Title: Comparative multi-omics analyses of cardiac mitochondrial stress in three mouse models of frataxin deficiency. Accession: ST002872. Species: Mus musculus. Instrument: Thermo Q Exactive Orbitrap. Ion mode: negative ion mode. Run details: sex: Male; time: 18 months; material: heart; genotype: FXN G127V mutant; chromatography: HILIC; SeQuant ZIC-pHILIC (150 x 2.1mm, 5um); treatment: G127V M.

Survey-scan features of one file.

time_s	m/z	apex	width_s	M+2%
7	122.025	3.2e5	41	-
8	89.024	1.5e6	4	-
9	89.024	1.6e6	47	-
27	155.002	1.7e5	48	-
33	114.936	1.3e5	105	-
42	109.006	1.2e5	5	-
48	150.998	6.7e5	285	-
49	129.019	6.4e5	15	-
49	122.025	3.1e5	7	-
58	129.019	6.6e5	13	-
60	112.052	3.7e6	41	-
60	122.025	3.0e5	20	-
73	129.019	5.9e5	151	-
76	122.025	2.7e5	9	-
78	155.002	1.5e5	17	-
90	89.024	1.4e6	19	-
93	88.004	1.1e6	60	-
100	155.002	1.5e5	220	-
104	122.025	2.4e5	5	-
105	112.052	3.3e6	12	-
106	117.019	1.3e6	15	-
111	165.041	1.5e5	28	-
113	417.322	3.6e6	11	4
113	374.245	2.3e5	11	-
113	393.278	1.5e5	11	37
114	112.052	3.3e6	36	-
114	389.291	5.0e5	13	-
114	426.967	4.4e5	10	-
114	434.266	2.9e5	13	-
114	325.184	1.4e5	11	-
116	265.148	1.3e7	10	4
116	311.169	1.3e5	11	-
116	397.086	1.3e5	11	-
118	483.317	1.6e5	13	-
118	297.153	1.2e5	11	-
119	283.264	1.3e6	16	2
119	350.125	1.5e5	14	-
120	239.060	1.8e5	24	-
121	209.949	1.6e5	20	14
123	249.153	1.3e5	10	-
124	255.233	1.2e6	15	1
125	305.179	5.4e5	11	4
128	168.989	4.8e6	9	-
128	212.979	2.4e6	8	-
128	88.004	1.0e6	93	-
128	227.202	1.4e5	14	-
128	239.129	1.3e5	9	-
130	223.170	1.8e5	10	-
133	199.170	8.4e5	10	-
133	241.181	1.2e5	10	-
134	239.165	1.2e5	10	-
136	197.154	1.5e5	10	-
137	289.184	1.3e5	12	-
141	171.139	6.5e5	5	-
142	89.024	1.3e6	20	-
142	213.149	2.3e5	9	-
151	157.123	8.1e5	12	-
153	187.134	2.5e5	9	-
158	248.080	1.4e5	18	-
163	143.108	4.2e5	19	-
165	187.007	8.2e5	9	5
167	112.052	2.9e6	44	-
167	122.025	2.2e5	11	-
168	89.024	1.3e6	16	-
168	153.019	4.2e5	9	-
168	239.032	2.1e5	8	-
175	122.025	2.2e5	12	-
176	159.102	4.7e5	5	-
176	242.176	2.4e5	7	-
176	129.092	1.9e5	8	-
182	89.024	1.2e6	7	-
182	146.966	8.5e5	192	-
191	112.985	5.0e6	21	-
191	172.991	6.0e5	19	7
194	122.025	2.1e5	15	-
195	112.052	2.6e6	18	-
199	89.024	1.2e6	28	-
200	122.025	2.1e5	24	-
206	121.041	1.5e5	25	-
213	112.052	2.8e6	13	-
213	89.024	1.2e6	17	-
213	117.019	1.2e6	32	-
213	88.004	9.5e5	30	-
217	241.083	1.3e5	26	-
225	112.052	2.8e6	49	-
225	88.004	9.4e5	19	-
225	122.025	2.2e5	28	-
233	89.024	1.2e6	44	-
233	117.019	1.1e6	56	-
237	129.030	1.2e5	23	-
244	88.004	8.9e5	37	-
245	119.947	2.7e5	192	-
252	131.071	2.4e5	29	-
259	129.019	5.3e5	94	-
259	122.025	2.0e5	13	-
271	114.936	5.6e5	12	48
274	123.902	2.9e5	20	-
276	179.035	1.3e5	27	-
279	122.025	1.8e5	11	-
280	89.024	1.1e6	21	-
280	117.019	1.0e6	44	-
280	88.004	9.0e5	45	-
285	111.020	2.2e6	19	-
287	162.077	3.1e5	17	-
296	233.103	2.6e5	16	-
297	122.025	1.8e5	18	-
300	206.085	1.4e6	18	5
314	116.972	2.1e5	53	-
315	129.019	4.5e5	8	-
315	124.991	3.6e5	5	-
318	326.126	2.2e5	17	-
319	117.056	7.2e5	6	-
319	408.101	1.4e5	21	-
320	312.095	1.1e6	18	-
321	302.066	1.2e7	19	32
321	266.089	8.0e6	18	1
321	329.085	4.4e6	22	-
321	533.186	8.0e5	13	5
321	135.044	3.4e5	21	-
321	348.092	2.5e5	18	-
321	178.051	2.4e5	14	-
321	134.042	1.4e5	18	-
322	326.110	3.8e7	18	2
322	141.017	2.8e6	175	-
322	117.019	9.1e5	6	-
322	124.991	7.6e5	13	-
322	267.086	1.4e5	16	-
324	117.056	9.0e5	10	-
324	124.004	1.5e5	12	-
324	408.113	1.2e5	22	-
325	134.047	1.8e7	19	-
325	110.025	2.4e5	12	-
330	135.971	4.3e5	98	-
331	197.042	1.3e5	16	-
332	119.947	1.8e5	48	-
337	89.024	1.2e6	40	-
337	122.025	1.9e5	19	-
346	112.052	2.9e6	103	-
348	122.025	1.9e5	5	-
357	128.035	2.8e6	167	-
358	89.024	1.2e6	26	-
362	141.017	4.1e6	158	1
362	122.025	2.0e5	19	-
363	280.042	1.9e5	17	-
366	306.058	1.6e6	18	2
366	117.019	1.0e6	47	-
366	88.004	9.4e5	52	-
367	243.062	3.3e6	17	1
367	279.039	1.9e6	17	-
367	281.036	6.4e5	17	-
367	303.083	6.0e5	15	2
367	111.020	2.9e5	315	-
367	325.065	1.6e5	15	-
372	122.025	1.9e5	5	-
372	212.002	1.2e5	19	-
373	287.161	5.9e5	14	-
376	112.052	1.9e6	11	-
376	117.019	1.0e6	11	-
376	88.004	9.6e5	37	-
376	151.061	1.9e5	18	-
377	89.024	1.2e6	6	-
381	220.009	3.3e5	15	-
381	192.990	2.2e5	17	-
382	135.031	6.7e6	15	-
382	117.056	2.4e5	39	-
384	109.004	5.1e6	167	-
385	293.052	2.7e5	13	-
385	134.895	2.4e5	31	-
385	122.025	2.0e5	19	-
385	208.986	1.7e5	49	35
386	217.034	3.2e5	19	-
386	299.037	1.2e5	18	-
393	124.004	1.8e5	288	-
397	299.006	1.7e5	27	-
397	283.028	1.4e5	27	14
399	89.024	1.3e6	25	-
402	253.093	1.3e6	15	2
402	146.966	6.2e5	39	-
402	229.048	2.0e5	15	33
402	193.071	1.9e5	15	-
404	103.040	1.1e6	19	-
407	164.072	3.1e6	15	-
409	122.025	2.0e5	57	-
412	114.019	2.5e5	180	-
414	117.019	1.1e6	40	-
418	158.118	3.8e5	15	-
418	262.129	1.5e5	13	-
420	202.108	2.2e5	13	-
420	155.002	1.4e5	112	-
421	130.087	7.2e6	14	-
421	131.090	4.8e5	14	-
422	180.033	3.4e5	11	4
422	132.012	1.5e5	14	-
430	89.024	1.4e6	30	-
430	176.093	1.3e5	14	-
433	218.103	2.7e6	14	1
433	281.099	3.1e5	12	-
434	267.073	1.1e7	16	1
434	535.154	5.4e5	14	4
434	330.069	4.9e5	15	-
434	303.050	3.5e5	16	32
434	557.135	2.0e5	15	-
434	309.112	1.5e5	12	-
434	268.070	1.3e5	16	-
438	349.076	3.4e5	23	-
439	425.062	1.2e5	21	-
443	233.030	1.7e5	87	-
451	174.992	2.0e5	57	-
452	166.018	2.8e5	17	-
455	299.006	2.4e5	34	-
455	122.025	1.9e5	7	-
455	283.028	1.9e5	32	13
456	103.040	2.2e6	5	-
461	181.050	1.8e5	16	-
463	143.035	1.7e5	5	-
464	242.078	3.1e5	15	-
464	142.998	1.5e5	27	-
465	223.082	1.2e6	15	-
465	203.082	6.9e5	17	-
465	173.009	2.2e5	46	-
467	103.040	8.7e6	17	1
467	129.019	6.0e5	149	-
467	146.966	3.3e5	42	-
467	133.052	2.6e5	75	-
467	163.061	1.9e5	15	-
468	117.019	1.1e6	57	-
468	226.996	1.0e6	21	31
468	254.015	8.1e5	40	-
468	199.038	2.3e5	15	-
468	226.012	1.7e5	37	-
468	285.094	1.2e5	13	-
469	148.044	1.8e6	10	5
469	178.018	9.4e5	14	4
469	208.986	2.4e5	37	33
470	89.024	1.9e6	26	-
474	122.025	2.0e5	19	-
481	89.046	4.5e5	6	-
481	89.002	3.1e5	8	-
483	89.024	1.7e8	8	-
483	201.038	9.5e5	16	-
484	130.087	5.0e5	17	-
486	187.042	5.6e6	19	-
486	186.045	1.4e6	21	32
486	261.046	2.8e5	19	20
486	89.003	2.8e5	6	-
486	221.012	2.5e5	14	-
486	291.057	1.8e5	16	-
487	75.009	4.3e5	5	-
487	307.034	2.3e5	14	-
488	89.024	2.1e8	6	1
488	179.056	5.6e5	14	-
488	138.019	2.2e5	187	-
488	71.014	1.5e5	19	-
489	87.009	7.6e5	22	-
489	75.009	6.5e5	181	-
489	125.001	2.4e5	17	-
489	115.021	1.2e5	19	-
491	171.027	7.6e5	22	-
491	247.013	5.2e5	22	-
491	89.047	4.4e5	11	-
491	277.024	3.4e5	19	-
491	231.036	2.8e5	26	-
491	122.025	2.2e5	17	-
491	89.030	2.2e5	14	-
492	89.034	1.9e5	7	-
493	141.017	2.2e6	11	-
493	112.999	3.7e5	185	-
494	89.024	2.0e8	10	-
494	151.015	1.2e6	6	-
497	134.895	1.2e5	21	-
498	165.077	4.6e5	14	-
498	182.049	1.8e5	12	-
498	155.001	1.6e5	24	-
498	142.998	1.2e5	19	-
499	116.072	3.3e6	7	-
501	109.004	3.9e6	136	-
501	117.019	1.1e6	22	-
501	151.026	3.4e5	5	-
502	89.028	5.3e5	26	-
504	87.009	5.4e5	101	-
504	117.075	1.9e5	15	-
506	282.084	3.4e5	15	-
507	151.026	2.3e6	6	-
507	114.056	1.3e6	16	-
507	89.002	2.0e5	19	-
509	117.019	1.1e6	12	-
509	236.004	3.6e5	27	-
509	147.066	2.2e5	14	-
512	146.966	9.6e5	22	-
512	151.061	4.4e5	16	-
513	89.024	4.3e7	24	-
513	151.026	3.2e6	6	-
513	222.134	1.7e5	15	-
513	219.977	1.3e5	22	-
514	130.087	4.8e5	22	-
514	133.052	2.5e5	96	-
516	214.022	4.1e5	19	-
517	287.161	3.1e5	15	-
519	92.975	2.4e5	276	-
519	283.028	1.4e5	31	-
519	89.047	1.3e5	16	-
524	130.087	4.2e5	72	-
525	143.991	1.4e5	30	-
530	146.082	1.7e6	15	-
530	218.139	1.4e5	14	-
530	381.224	1.3e5	10	-
532	220.119	3.7e6	14	1
532	144.030	1.5e5	20	-
532	206.103	1.3e5	11	-
533	196.074	1.8e5	16	32
533	208.986	1.4e5	19	-
535	146.046	4.8e5	14	-
537	88.004	1.0e6	219	-
538	222.134	4.2e5	10	-
538	122.025	2.2e5	77	-
540	180.067	1.4e6	16	-
542	226.996	4.5e5	25	31
543	180.087	4.0e6	17	1
543	96.970	2.5e5	61	-
543	156.043	1.3e5	19	-
544	217.003	2.4e6	91	1
544	201.025	1.7e6	91	2
545	157.050	1.4e5	19	-
547	141.017	2.9e6	98	-
547	146.966	4.9e5	19	-
547	174.992	2.2e5	54	-
547	156.005	1.4e5	135	-
548	189.040	6.9e5	14	-
548	299.006	2.4e5	47	-
548	203.023	2.4e5	88	-
548	283.028	1.7e5	49	17
549	124.991	1.7e6	15	4
549	102.020	5.2e5	19	-
549	126.905	4.7e5	24	-
549	157.036	3.1e5	5	-
549	192.958	1.3e5	49	-
550	119.947	1.4e5	24	-
552	116.972	1.5e5	54	-
554	89.024	1.4e7	6	-
558	89.024	1.3e7	5	-
559	157.036	9.6e5	13	-
561	75.009	7.7e5	117	-
566	217.048	1.7e5	18	34
567	181.072	3.2e5	20	-
575	181.029	2.7e5	13	-
579	89.024	1.0e7	10	-
579	195.044	1.2e5	14	-
582	155.002	2.4e5	71	-
584	215.033	7.7e5	14	32
585	88.040	7.6e5	5	-
585	242.052	3.2e5	12	-
585	252.066	1.4e5	14	-
587	212.065	3.0e5	33	-
587	208.082	1.8e5	10	-
588	188.021	1.8e5	10	-
588	215.039	1.7e5	9	-
588	187.097	1.6e5	12	-
589	89.024	9.2e6	43	-
590	283.113	8.5e5	24	-
590	239.115	1.9e5	12	-
592	242.080	1.3e5	15	-
593	130.051	8.5e5	17	-
593	105.019	7.6e5	16	-
593	316.116	5.4e5	15	-
594	88.040	2.2e7	9	-
594	387.165	2.0e5	13	-
594	130.056	1.7e5	15	-
595	139.984	2.2e5	15	-
595	130.023	1.3e5	15	-
595	288.051	1.2e5	24	-
596	785.408	1.8e5	17	-
598	130.062	3.3e7	17	-
598	261.131	1.7e6	15	-
598	392.201	6.1e5	16	-
598	310.125	4.1e5	22	-
598	131.059	3.5e5	17	-
598	654.339	2.7e5	17	-
598	137.986	1.5e5	36	-
599	131.065	1.4e6	17	-
599	166.039	2.7e5	19	-
599	523.270	1.3e5	17	-
600	88.040	2.2e7	10	-
600	130.057	2.1e5	16	-
600	107.996	2.0e5	23	-
600	130.066	1.7e5	16	-
603	138.019	2.3e5	248	-
603	88.037	1.7e5	16	-
603	88.043	1.7e5	13	-
604	112.999	3.9e5	180	-
604	90.028	3.2e5	90	-
604	155.001	2.3e5	11	-
605	228.081	4.5e5	17	-
605	359.150	1.2e5	15	-
606	125.018	8.7e5	13	-
607	112.052	1.3e7	45	-
607	118.051	8.8e6	13	1
607	154.062	8.3e6	16	-
607	298.114	6.9e5	15	-
609	88.040	1.9e7	11	-
609	117.019	1.2e6	110	-
